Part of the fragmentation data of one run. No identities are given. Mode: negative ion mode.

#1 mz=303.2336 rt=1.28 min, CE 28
mz,intensity
303.2336,100
259.2423,12
257.1043,12
267.0735,10
215.8479,9
57.0348,8
300.9692,8
215.8680,7
87.0090,7
99.0093,6
59.0141,6
73.0289,6
70.0494,5
150.8824,5

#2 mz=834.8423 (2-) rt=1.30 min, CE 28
mz,intensity
248.9605,100
316.9486,71
384.9358,35
180.9733,32
452.9232,24
520.9104,17
588.8970,15
792.8636,12
656.8817,10
724.8734,10
860.8561,8
300.9517,6
928.8342,6
996.8226,5

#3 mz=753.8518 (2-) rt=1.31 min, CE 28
mz,intensity
112.9860,100
248.9604,54
238.9320,33
316.9485,32
306.9196,29
180.9734,22
384.9372,16
374.9067,15
442.8931,10
510.8803,10
646.8556,8
578.8665,8
520.9088,8
782.8295,7

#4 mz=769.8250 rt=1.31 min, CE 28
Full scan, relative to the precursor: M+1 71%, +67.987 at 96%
mz,intensity
112.9860,100
102.9573,28
248.9599,26
316.9474,19
300.9650,17
180.9733,12
238.9312,12
292.9874,9
306.9218,7
384.9366,6
102.9642,5
222.0588,4

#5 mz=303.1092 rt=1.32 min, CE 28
mz,intensity
257.1035,100
87.0088,73
267.0731,71
151.0262,65
59.0142,64
57.0347,59
259.2422,53
135.0308,53
167.0330,51
217.2212,46
303.1089,42
71.0130,39
300.9532,38
235.0182,37

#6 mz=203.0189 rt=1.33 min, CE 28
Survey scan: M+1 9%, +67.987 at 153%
mz,intensity
135.0316,100
92.0257,4

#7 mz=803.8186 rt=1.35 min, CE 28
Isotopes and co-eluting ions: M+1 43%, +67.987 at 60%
mz,intensity
112.9860,100
248.9607,30
102.9572,21
316.9484,20
180.9732,14
191.9944,13
238.9310,12
306.9181,11
395.9552,10
300.9470,9
124.0075,9
384.9338,7
300.9869,6
104.9540,5

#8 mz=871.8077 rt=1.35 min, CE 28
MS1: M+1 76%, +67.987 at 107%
mz,intensity
112.9860,100
248.9611,28
102.9575,19
316.9484,17
180.9731,15
238.9316,12
191.9947,12
384.9357,7
463.9406,7
306.9204,6
217.2366,5
540.9598,5
667.8977,5
374.9107,4

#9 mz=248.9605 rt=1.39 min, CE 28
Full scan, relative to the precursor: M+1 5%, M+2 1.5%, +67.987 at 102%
mz,intensity
112.9860,100

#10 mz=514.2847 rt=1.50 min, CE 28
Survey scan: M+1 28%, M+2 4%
mz,intensity
514.2851,100
87.0088,2
112.9860,1
143.0713,1
59.0140,1
97.0660,1

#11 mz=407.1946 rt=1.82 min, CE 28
mz,intensity
61.9882,100
57.0349,81
371.2596,60
59.0140,46

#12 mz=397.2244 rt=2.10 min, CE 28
mz,intensity
397.2208,100
87.0088,57
61.9883,48
112.9864,42
59.0142,38
99.9260,36
218.0256,33
57.0350,32
335.2611,28
126.1669,26
227.1348,25
180.9757,25
239.8967,25
287.0333,25

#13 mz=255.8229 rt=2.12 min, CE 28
mz,intensity
219.8457,100
255.8223,5

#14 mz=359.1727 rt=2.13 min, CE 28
mz,intensity
59.0142,100
112.9854,67
216.7989,63
57.0348,58
359.1744,57
87.0088,52
68.9953,41
221.8445,39
341.2166,36
73.0287,35
99.0456,34
70.0018,33
76.9180,31
61.8871,30

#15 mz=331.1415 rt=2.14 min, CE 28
mz,intensity
59.0139,100
99.0453,84
216.1565,79
112.9854,79
331.1372,78
87.0087,77
57.0348,52
227.7962,49
300.9554,45
99.9250,42
137.8749,42
249.3038,40
262.7729,40
262.9284,37

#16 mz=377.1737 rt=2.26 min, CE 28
mz,intensity
199.1338,100
341.2347,52
300.9720,40
99.9264,30
148.9493,27
61.9882,27
51.9550,23
159.8741,23
262.9298,22
71.0484,21
87.0090,21
99.8905,21
92.0496,20

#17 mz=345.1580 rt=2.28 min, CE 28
mz,intensity
345.1546,100
87.0087,40
112.9858,34
59.0140,28
57.0347,27
300.9755,26
97.0664,25
299.1496,19
113.0610,19
151.1546,18
91.9027,15

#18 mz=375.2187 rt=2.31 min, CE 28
mz,intensity
375.2165,100
214.8267,50
97.0659,49
57.0348,48
59.0139,40
329.1605,40
113.0611,34
214.8053,33
101.0247,32
87.0087,29
143.0722,27
95.0514,26
61.9881,25
74.8995,21

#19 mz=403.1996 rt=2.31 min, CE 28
mz,intensity
112.9857,100
61.9882,96
87.0087,92
57.0347,88
217.2702,87
357.1925,78
403.2025,62
99.0456,56
97.0661,50
300.9450,50
51.0753,44
252.7546,42
115.9209,39
59.0139,38

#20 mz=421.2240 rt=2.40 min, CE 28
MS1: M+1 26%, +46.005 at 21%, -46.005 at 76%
mz,intensity
61.9883,100
112.9859,69
217.2634,64
158.9793,56
57.0349,38
68.9946,33
300.9564,32
82.9772,29
97.0298,28

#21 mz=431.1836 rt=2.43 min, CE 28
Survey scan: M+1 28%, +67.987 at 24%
mz,intensity
112.9859,100
143.0714,66
57.0348,66
61.9881,61
158.9778,61
97.0660,53
305.3560,39
87.0089,38
198.9518,38
61.9675,36
115.0149,34

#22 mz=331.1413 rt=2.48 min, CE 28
mz,intensity
59.0141,100
112.9858,92
331.1383,89
87.0086,89
99.0452,89
217.2634,74
57.0347,67
300.9781,53
73.0290,50
286.8932,48
68.9946,46

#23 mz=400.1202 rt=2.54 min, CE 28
mz,intensity
99.9262,100
100.9338,81
355.1193,50
115.9213,31
144.9241,29
116.9289,24
216.0826,24
112.9865,18
300.9661,14
293.1229,11
133.1174,11
99.0457,11
173.9108,10
93.9504,10

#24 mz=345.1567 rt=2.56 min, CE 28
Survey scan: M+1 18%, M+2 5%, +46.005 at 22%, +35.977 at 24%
mz,intensity
345.1567,100
87.0089,62
300.9557,47
112.9862,39
57.0347,39
99.0458,28
143.0718,25
89.0240,25
135.8314,23
68.9952,23
179.9888,21
67.0733,20
98.9101,20
69.9701,19

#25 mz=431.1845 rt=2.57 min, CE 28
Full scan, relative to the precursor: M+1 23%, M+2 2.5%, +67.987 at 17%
mz,intensity
431.1840,100
112.9861,62
385.1799,51
355.1675,51
61.9881,49
87.0089,28
57.0346,27
158.9775,26
300.9800,25
59.0141,24
277.7475,24
73.0287,22

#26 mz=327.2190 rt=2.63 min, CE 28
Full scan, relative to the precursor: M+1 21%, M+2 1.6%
mz,intensity
291.1969,100
137.0974,86
327.2229,72
171.1031,70
281.2498,44
209.1192,42
59.0140,37
155.1080,36
309.2073,27
247.2080,25
283.2454,24
83.0499,24
309.2445,23
193.1225,20

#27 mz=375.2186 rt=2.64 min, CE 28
mz,intensity
97.0660,100
214.8263,88
329.1608,88
375.2149,83
87.0088,76
300.9673,54
112.9856,42
123.0814,39
57.0347,38
61.9882,34
113.0609,33
68.0112,33
143.0712,32
73.0286,32

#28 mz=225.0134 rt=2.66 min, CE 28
mz,intensity
112.9860,100
68.9949,30
181.1601,13
214.1449,7
181.1236,6
181.0866,5
207.1021,5
137.0976,5
179.0567,4

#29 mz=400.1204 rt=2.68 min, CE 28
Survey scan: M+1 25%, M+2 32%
mz,intensity
99.9261,100
100.9340,83
355.1215,57
115.9206,37
144.9235,30
112.9854,24
116.9285,20
300.9490,16
204.1318,15
68.9946,14
203.1194,12

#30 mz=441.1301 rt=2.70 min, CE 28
mz,intensity
112.9859,100
68.9948,38
59.0141,14
300.9661,6
381.2644,5
99.9263,5
57.0348,4

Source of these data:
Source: Mus musculus
Instrument: Thermo Q Exactive HF hybrid Orbitrap
Study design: Lipidomics of liver from wild-type and Cyp2c44 knockout mice on standard chow, testing whether loss of the epoxygenase changes hepatic lipid and fatty acid levels. Liver homogenates were analysed in positive and negative ionisation modes.
Medium: standard chow diet
Material: liver
Project: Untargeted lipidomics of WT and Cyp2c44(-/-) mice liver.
